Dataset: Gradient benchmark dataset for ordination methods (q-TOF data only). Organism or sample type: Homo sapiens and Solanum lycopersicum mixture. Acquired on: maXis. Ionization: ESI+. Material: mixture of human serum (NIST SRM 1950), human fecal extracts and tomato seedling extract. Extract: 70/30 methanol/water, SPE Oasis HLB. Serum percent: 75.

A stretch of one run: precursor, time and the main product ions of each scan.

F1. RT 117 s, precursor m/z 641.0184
mass: [602.023, 582.003, 562.015, 603.031, 455.989, 540.006, 622.036, 619.975, 604.031, 517.995, 562.950, 637.973, 339.154, 393.972, 346.152, 154.056, 541.946, 363.943, 599.943, 313.199, 477.981, 521.997, 524.983, 182.025, 562.372, 542.000, 520.008]
rel: [100, 13, 12, 12, 10, 10, 9, 8, 8, 7, 6, 6, 6, 5, 5, 5, 5, 5, 5, 5, 5, 5, 5, 5, 4, 4, 4]

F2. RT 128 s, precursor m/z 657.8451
mass: [263.142, 155.080, 310.139, 110.072, 129.101, 655.284, 127.085, 492.216, 213.083, 602.033, 464.219, 312.155, 301.130, 157.095, 572.318, 349.184, 409.197, 197.164, 600.339, 418.207, 156.084, 185.092, 209.107, 421.195, 400.194, 350.147, 382.217, 235.118, 264.144, 173.129, 563.278, 280.141, 367.167, 368.168, 187.112, 443.196]
rel: [100, 57, 38, 35, 34, 25, 24, 23, 22, 17, 17, 15, 14, 13, 13, 13, 12, 12, 12, 12, 11, 11, 11, 11, 10, 10, 10, 10, 10, 9, 9, 9, 9, 9, 9, 9]

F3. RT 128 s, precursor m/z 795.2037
mass: [263.139, 110.073, 264.145, 310.139, 311.141, 253.095, 729.925, 213.089, 464.218, 350.147, 400.202, 764.348, 443.203, 301.130, 711.924, 731.941, 634.295, 709.935, 382.191, 492.238, 622.026, 730.938, 421.196, 209.110, 792.353, 540.008, 444.209, 183.078, 655.288, 765.360, 602.030, 352.130, 225.101, 395.172, 155.080, 273.145]
rel: [100, 61, 24, 16, 16, 16, 14, 13, 11, 11, 11, 11, 11, 10, 10, 10, 10, 9, 8, 8, 8, 8, 8, 7, 7, 7, 7, 7, 7, 7, 7, 7, 7, 7, 6, 6]

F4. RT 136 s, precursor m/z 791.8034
mass: [263.138, 110.071, 464.218, 310.141, 577.282, 311.134, 264.146, 350.145, 655.281, 729.934, 155.083, 400.196, 283.143, 382.186, 443.203, 421.702, 528.245, 527.751, 213.090, 322.150, 705.340, 492.212, 578.272, 183.076, 372.162, 351.149, 577.771, 465.221, 415.210, 493.216, 421.185, 111.073, 127.089, 540.008, 209.105, 352.126]
rel: [100, 51, 19, 19, 18, 18, 18, 14, 13, 12, 12, 12, 11, 10, 10, 10, 10, 9, 9, 9, 8, 8, 7, 7, 7, 6, 6, 6, 6, 6, 6, 6, 5, 5, 5, 5]

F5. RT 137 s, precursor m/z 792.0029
mass: [263.139, 110.071, 310.139, 264.141, 213.087, 527.745, 311.136, 577.276, 492.221, 528.244, 421.181, 283.140, 464.212, 655.282, 350.144, 443.205, 209.103, 615.794, 705.335, 372.169, 400.200, 382.180, 415.209, 155.082, 312.148, 656.283, 273.137, 422.204, 421.703, 577.773, 780.413, 764.355, 729.939, 711.924, 235.117, 111.073]
rel: [100, 52, 25, 21, 14, 14, 13, 12, 12, 12, 11, 11, 11, 10, 10, 10, 8, 8, 8, 8, 8, 7, 7, 6, 6, 6, 6, 6, 6, 6, 6, 5, 5, 5, 5, 4]

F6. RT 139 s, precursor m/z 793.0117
mass: [263.140, 110.071, 311.138, 310.140, 264.143, 464.214, 213.086, 350.143, 528.242, 655.287, 527.745, 283.142, 443.205, 492.221, 400.198, 155.082, 235.120, 382.188, 705.335, 577.278, 577.777, 372.171, 465.229, 421.186, 580.258, 729.943, 634.305, 367.161, 352.130, 616.298, 209.105, 615.788, 181.108, 764.349, 120.081, 656.288]
rel: [100, 45, 17, 16, 15, 13, 11, 10, 9, 9, 9, 8, 8, 8, 7, 7, 7, 7, 7, 7, 6, 6, 5, 5, 5, 5, 5, 5, 4, 4, 4, 4, 4, 4, 4, 4]

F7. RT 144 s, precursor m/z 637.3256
mass: [344.170, 343.165, 637.323, 345.176, 469.258, 512.238, 602.023, 470.253, 271.144, 513.247, 346.177, 633.849, 345.132]
rel: [100, 29, 21, 17, 11, 10, 10, 6, 5, 5, 5, 4, 3]

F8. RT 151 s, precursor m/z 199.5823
mass: [139.055, 113.108, 183.023, 196.075, 178.069, 164.048, 177.058, 128.951, 167.073, 187.027, 184.034, 197.073, 140.054, 151.056, 179.068, 166.068, 138.039, 153.948, 148.976, 169.086, 128.989]
rel: [100, 66, 37, 36, 32, 31, 28, 22, 22, 18, 18, 18, 18, 18, 18, 13, 13, 12, 11, 11, 10]

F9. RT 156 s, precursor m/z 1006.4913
mass: [263.140, 1006.493, 367.235, 395.227, 809.375, 155.083, 563.292, 808.883, 464.208, 264.141, 400.203, 110.073, 446.207, 409.204, 418.205, 382.187, 86.097, 381.216, 225.128, 396.234, 732.335, 792.356, 842.390, 564.280, 368.227, 549.310, 622.037, 143.120, 731.853, 663.818, 310.143, 301.133, 492.222, 550.304, 367.175, 127.084]
rel: [100, 47, 44, 36, 23, 22, 20, 20, 19, 17, 15, 15, 14, 13, 12, 12, 11, 11, 11, 10, 10, 10, 10, 10, 10, 9, 9, 9, 9, 9, 8, 8, 8, 8, 7, 7]

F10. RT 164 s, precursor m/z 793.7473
mass: [213.088, 284.125, 339.203, 183.149, 211.142, 514.179, 185.095, 711.925, 214.090, 197.130, 729.936, 443.139, 169.132, 230.111, 184.155, 602.036, 730.942, 763.935, 231.060, 242.154, 298.180, 228.172, 515.180, 203.066, 540.004, 181.095, 187.069, 622.027, 730.909, 427.141, 425.132, 622.324, 110.071, 340.209, 328.117, 183.113]
rel: [100, 36, 29, 23, 19, 18, 17, 16, 15, 15, 13, 13, 12, 11, 10, 10, 10, 9, 9, 9, 8, 8, 8, 7, 7, 7, 7, 6, 6, 6, 6, 6, 6, 6, 6, 6]

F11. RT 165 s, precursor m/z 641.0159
mass: [602.027, 517.998, 603.009, 538.009, 619.988, 582.022, 236.108, 371.958, 542.016, 412.181, 562.004, 393.968, 637.981, 567.046, 97.063, 180.105, 540.009, 622.033, 601.938, 159.091, 337.177, 575.290, 185.130, 275.078, 365.065, 444.782, 510.746, 563.014, 107.084]
rel: [100, 12, 12, 9, 9, 9, 8, 8, 8, 7, 7, 7, 7, 7, 7, 7, 6, 6, 6, 6, 6, 6, 6, 5, 5, 5, 5, 5, 5]

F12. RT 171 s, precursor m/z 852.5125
mass: [852.510, 160.137, 627.299, 622.056, 251.101, 91.055, 661.129, 315.058, 374.129, 416.046, 658.054]
rel: [100, 2, 2, 2, 2, 2, 2, 1, 1, 1, 1]

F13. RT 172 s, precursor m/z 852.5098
mass: [852.507, 622.039, 403.120, 262.890, 479.761, 273.002, 498.091, 519.277, 598.300, 105.026, 290.830]
rel: [100, 1, 1, 1, 1, 1, 1, 1, 1, 1, 1]

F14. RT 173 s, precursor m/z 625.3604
mass: [622.029, 623.033, 540.007, 477.989, 558.017, 468.250, 541.009, 393.971, 475.995, 593.332]
rel: [100, 32, 15, 6, 5, 5, 4, 4, 4, 3]

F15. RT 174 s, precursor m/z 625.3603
mass: [622.030, 623.033, 540.007, 477.991, 558.017, 541.010, 393.972, 468.249]
rel: [100, 32, 14, 6, 5, 4, 3, 3]

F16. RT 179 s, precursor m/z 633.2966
mass: [401.140, 508.212, 633.295, 383.128, 509.218, 526.221, 595.354, 402.145, 470.268, 345.180, 622.031, 384.130, 471.267, 510.214, 346.181, 596.346, 524.176, 403.156, 398.095, 167.086, 417.099, 400.098, 527.232, 403.131, 238.121, 347.167, 597.347, 621.970, 357.143, 177.122, 107.052, 269.130, 235.113, 271.148, 506.238, 540.001]
rel: [100, 90, 52, 50, 33, 19, 15, 14, 13, 13, 9, 8, 7, 7, 6, 6, 5, 5, 4, 4, 4, 4, 4, 3, 3, 3, 3, 3, 3, 3, 3, 3, 3, 3, 3, 3]

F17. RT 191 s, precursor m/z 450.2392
mass: [325.156, 326.157, 430.330, 310.133, 431.337, 429.320, 251.121, 273.222, 250.112, 265.125]
rel: [100, 24, 18, 7, 7, 7, 6, 5, 5, 3]

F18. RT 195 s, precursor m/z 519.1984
mass: [519.194, 473.184, 367.142, 474.184, 354.161, 250.116, 413.158, 516.299, 429.186, 374.189, 368.146, 190.922, 339.125, 261.103, 288.097, 289.095, 319.055, 376.062, 427.183, 287.190, 373.977, 416.843, 262.120, 136.044, 197.070, 307.094, 331.156, 411.091, 239.016]
rel: [100, 46, 23, 9, 9, 8, 7, 7, 7, 6, 6, 6, 6, 5, 5, 5, 5, 5, 5, 5, 5, 5, 5, 4, 4, 4, 4, 4, 4]

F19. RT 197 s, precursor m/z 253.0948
mass: [182.099, 104.050, 183.097, 196.088, 98.985, 184.108, 229.116]
rel: [100, 33, 14, 5, 5, 5, 5]

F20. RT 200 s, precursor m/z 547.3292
mass: [298.168, 422.246, 272.153, 297.161, 547.328, 299.171, 423.246, 273.154, 271.143, 225.138, 424.255, 420.229, 180.105, 300.174, 126.091, 213.137, 298.094, 406.214]
rel: [100, 57, 41, 40, 30, 24, 20, 10, 9, 9, 7, 4, 4, 4, 4, 4, 3, 3]

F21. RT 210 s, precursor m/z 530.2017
mass: [443.144, 190.952, 425.129, 444.147, 363.186, 407.119, 136.921, 172.944, 213.970, 177.950, 154.934, 345.178, 461.153, 208.961, 195.963, 408.129, 327.166, 445.133, 441.806, 408.185, 222.883, 180.098, 213.161, 346.173, 513.194, 288.073, 143.084, 209.085, 253.216, 338.057, 281.116, 413.144, 193.043, 112.992, 127.031, 136.954]
rel: [100, 41, 29, 27, 20, 20, 17, 16, 14, 14, 14, 12, 11, 11, 9, 7, 6, 5, 4, 4, 4, 4, 4, 4, 4, 3, 3, 3, 3, 3, 3, 3, 3, 3, 3, 3]

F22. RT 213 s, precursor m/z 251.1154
mass: [182.049, 134.045, 165.025, 183.052, 150.000, 167.023, 152.060, 203.939, 108.031, 77.040, 204.816, 140.027, 194.049, 189.047, 229.037, 236.011]
rel: [100, 47, 21, 13, 8, 7, 7, 6, 6, 6, 5, 5, 5, 5, 4, 4]

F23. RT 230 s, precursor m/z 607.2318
mass: [315.050, 464.217, 316.055, 465.227, 168.102, 180.103, 348.207, 589.305, 293.187, 392.192, 466.226, 480.132, 346.198, 406.215, 299.143, 315.006, 301.161, 421.228, 149.059, 590.322, 571.312, 167.917, 300.145, 347.198, 205.041, 447.213, 245.118, 572.302, 232.124, 301.120, 481.216, 349.149, 197.075, 363.141, 213.086, 444.162]
rel: [100, 25, 20, 19, 13, 10, 10, 10, 9, 9, 8, 8, 8, 8, 7, 6, 6, 6, 5, 5, 4, 4, 3, 3, 3, 3, 3, 3, 3, 3, 3, 3, 3, 3, 3, 3]

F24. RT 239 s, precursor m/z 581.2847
mass: [422.244, 271.095, 329.187, 455.276, 423.247, 289.108, 255.150, 151.040, 547.330, 136.110, 548.333, 424.249, 330.186, 456.287, 549.329, 315.171, 293.191, 316.171, 255.107, 133.058, 440.254, 256.152, 119.039, 547.271, 255.205, 422.181, 165.054, 581.286, 449.139, 441.260, 542.213, 168.098, 536.167, 187.005, 418.256, 259.172]
rel: [100, 58, 49, 30, 28, 25, 22, 14, 13, 12, 10, 10, 10, 9, 8, 7, 7, 7, 7, 6, 6, 6, 6, 6, 6, 6, 6, 6, 5, 5, 5, 5, 5, 5, 5, 5]

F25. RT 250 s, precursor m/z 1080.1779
mass: [274.092, 217.082, 292.104, 204.085, 138.056, 189.087, 186.079, 159.090, 215.059, 167.032, 144.064, 275.095, 161.097, 256.079, 171.080, 129.105, 205.091, 293.104, 121.030, 331.141, 168.064, 126.055, 387.159, 197.045, 214.073, 166.048, 232.081, 155.051, 293.081, 846.920, 173.087, 120.083, 274.044, 1035.664, 366.149, 306.158]
rel: [100, 41, 40, 32, 27, 24, 24, 18, 17, 16, 15, 14, 14, 14, 13, 10, 10, 10, 9, 9, 9, 8, 8, 8, 8, 7, 7, 6, 6, 6, 6, 6, 6, 6, 6, 6]

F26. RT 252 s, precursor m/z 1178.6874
mass: [274.094, 204.088, 186.076, 217.083, 292.103, 189.088, 126.054, 144.067, 179.034, 275.096, 167.033, 168.067, 197.045, 288.122, 256.079, 138.052, 161.091, 129.101, 171.073, 1098.594, 238.067, 366.144, 474.197, 604.223, 166.048, 154.050, 1097.592, 97.028, 603.220, 532.178, 316.113, 205.099, 585.212, 418.180, 167.074, 155.071]
rel: [100, 44, 37, 29, 29, 17, 17, 12, 12, 11, 10, 10, 10, 9, 9, 9, 8, 7, 7, 6, 5, 5, 5, 5, 5, 5, 5, 4, 4, 4, 4, 3, 3, 3, 3, 3]

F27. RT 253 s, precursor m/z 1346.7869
mass: [274.092, 204.088, 292.101, 186.076, 217.080, 138.055, 275.097, 366.137, 205.092, 126.055, 155.067, 288.121, 196.059, 144.065, 189.087, 167.036, 214.075, 168.063, 293.105, 256.081, 197.047, 1097.598, 232.083, 173.083, 182.043, 316.117, 657.237, 387.195, 120.082, 690.255, 785.341, 1098.591, 154.053, 249.132, 276.100, 1301.647]
rel: [100, 56, 52, 43, 23, 20, 18, 17, 13, 13, 12, 12, 11, 10, 9, 9, 8, 8, 8, 8, 7, 7, 7, 6, 6, 6, 6, 6, 6, 6, 6, 6, 6, 6, 6, 6]

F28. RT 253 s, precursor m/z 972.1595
mass: [274.092, 189.087, 217.081, 292.105, 186.075, 275.093, 288.123, 144.065, 204.085, 138.055, 197.044, 167.041, 126.055, 196.060, 215.052, 161.089, 121.028, 214.074, 173.090, 293.107, 129.103, 289.122, 387.139, 150.054, 232.084, 316.110, 256.082, 345.136, 155.070, 227.100, 385.130, 168.063, 226.077, 417.162, 179.032, 541.262]
rel: [100, 53, 45, 34, 30, 24, 21, 21, 20, 17, 17, 17, 16, 14, 13, 13, 12, 12, 12, 12, 11, 11, 10, 10, 10, 9, 9, 9, 9, 9, 9, 8, 8, 8, 8, 8]

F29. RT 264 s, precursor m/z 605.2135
mass: [480.129, 481.134, 315.054, 479.123, 366.170, 316.048, 605.207, 406.092, 365.163, 480.010, 184.071, 422.140, 255.115]
rel: [100, 42, 19, 7, 7, 5, 4, 4, 4, 4, 4, 3, 3]

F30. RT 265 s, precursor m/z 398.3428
mass: [398.342, 98.098]
rel: [100, 1]

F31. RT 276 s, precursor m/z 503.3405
mass: [255.187, 256.191, 379.260, 273.222, 241.169, 444.311, 257.195, 445.317, 503.335, 380.265, 274.232, 159.116]
rel: [100, 50, 11, 10, 7, 7, 6, 5, 5, 4, 4, 3]

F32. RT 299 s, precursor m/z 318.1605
mass: [180.103, 242.069, 224.060, 206.048, 240.054, 243.070, 120.081, 138.089, 134.093, 121.089, 228.056, 157.101, 139.138, 229.110, 207.047, 181.086, 225.064, 204.030, 111.086, 177.042, 160.090, 313.142, 133.100, 165.056, 210.044, 258.061, 247.135, 241.061, 143.041, 245.202, 192.989]
rel: [100, 73, 58, 37, 15, 14, 13, 12, 12, 9, 9, 7, 7, 7, 7, 7, 7, 7, 6, 6, 6, 6, 6, 6, 6, 6, 6, 6, 6, 5, 5]

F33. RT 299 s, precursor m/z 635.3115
mass: [367.153, 349.145, 510.223, 456.214, 331.131, 635.319, 350.152, 368.161, 511.229, 385.145, 242.065, 361.142, 457.222, 180.102, 365.140, 317.168, 292.130, 160.120, 632.376, 332.138, 404.146, 349.098, 345.149, 403.156, 344.137, 309.251, 386.139, 331.849, 162.142, 573.274, 528.229, 303.230, 466.240, 371.141, 129.100, 341.146]
rel: [100, 76, 31, 28, 19, 18, 15, 13, 11, 11, 11, 9, 7, 6, 6, 5, 5, 5, 5, 5, 5, 5, 4, 4, 4, 4, 4, 4, 4, 4, 4, 4, 4, 4, 4, 4]

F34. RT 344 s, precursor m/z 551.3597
mass: [180.104, 136.112, 181.107, 259.186, 300.176, 213.952, 120.085, 189.961, 137.118, 299.178, 215.190, 165.094, 91.053, 245.159, 397.250, 409.167, 217.058, 265.271, 286.193, 412.832]
rel: [100, 27, 19, 7, 5, 5, 4, 4, 4, 4, 4, 4, 4, 3, 3, 3, 3, 3, 3, 3]

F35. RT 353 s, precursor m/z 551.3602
mass: [180.102, 136.112, 259.181, 181.105, 426.275, 301.193, 124.075, 260.189, 427.278, 300.182, 126.092, 137.117]
rel: [100, 58, 35, 13, 9, 7, 6, 5, 4, 4, 4, 3]

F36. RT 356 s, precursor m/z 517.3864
mass: [184.073, 517.386, 487.372, 311.261, 515.376, 185.078, 264.279, 210.967, 431.234, 262.112, 252.269, 88.080, 431.272, 457.246, 487.301, 209.128, 243.926, 457.320, 217.816, 461.173, 515.330, 239.105]
rel: [100, 86, 21, 16, 16, 11, 9, 6, 6, 6, 6, 5, 5, 5, 5, 5, 5, 5, 5, 5, 5, 5]

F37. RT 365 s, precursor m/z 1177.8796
mass: [357.278, 358.282, 375.289, 785.591, 339.269, 376.292, 786.594]
rel: [100, 26, 16, 8, 6, 4, 4]

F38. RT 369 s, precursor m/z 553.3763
mass: [180.102, 136.110, 181.105, 435.180, 126.089, 478.223, 436.180, 242.929, 439.175, 315.171, 172.958, 453.193, 137.114, 230.985, 261.203]
rel: [100, 33, 15, 11, 6, 4, 4, 3, 3, 3, 3, 3, 3, 3, 3]

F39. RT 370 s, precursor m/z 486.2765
mass: [184.075, 185.078, 435.191, 436.180, 453.200, 198.976, 150.103, 144.065, 125.000, 423.188, 190.961, 172.942, 454.200, 441.164, 478.226, 484.343, 179.051, 272.110, 155.011, 112.995, 203.114, 435.139, 433.384, 332.999, 192.962, 285.187, 393.175]
rel: [100, 30, 18, 16, 13, 11, 9, 9, 9, 7, 7, 7, 6, 6, 6, 6, 6, 6, 6, 6, 6, 6, 6, 6, 5, 5, 5]

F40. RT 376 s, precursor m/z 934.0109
mass: [187.107, 129.102, 188.112, 499.287, 259.098, 298.142, 500.221, 209.092, 102.056, 290.084, 622.040, 316.149, 242.187, 187.070, 720.345, 494.337, 530.267, 646.357, 614.312, 101.071, 182.130, 317.150, 173.086, 410.243, 197.167, 826.445, 155.116, 471.280, 227.076, 917.472, 334.142, 500.279, 585.292, 473.258, 488.249, 550.243]
rel: [100, 18, 14, 8, 8, 8, 7, 7, 7, 6, 6, 6, 6, 6, 5, 5, 5, 5, 5, 5, 5, 5, 4, 4, 4, 4, 4, 4, 4, 4, 4, 4, 4, 4, 4, 4]
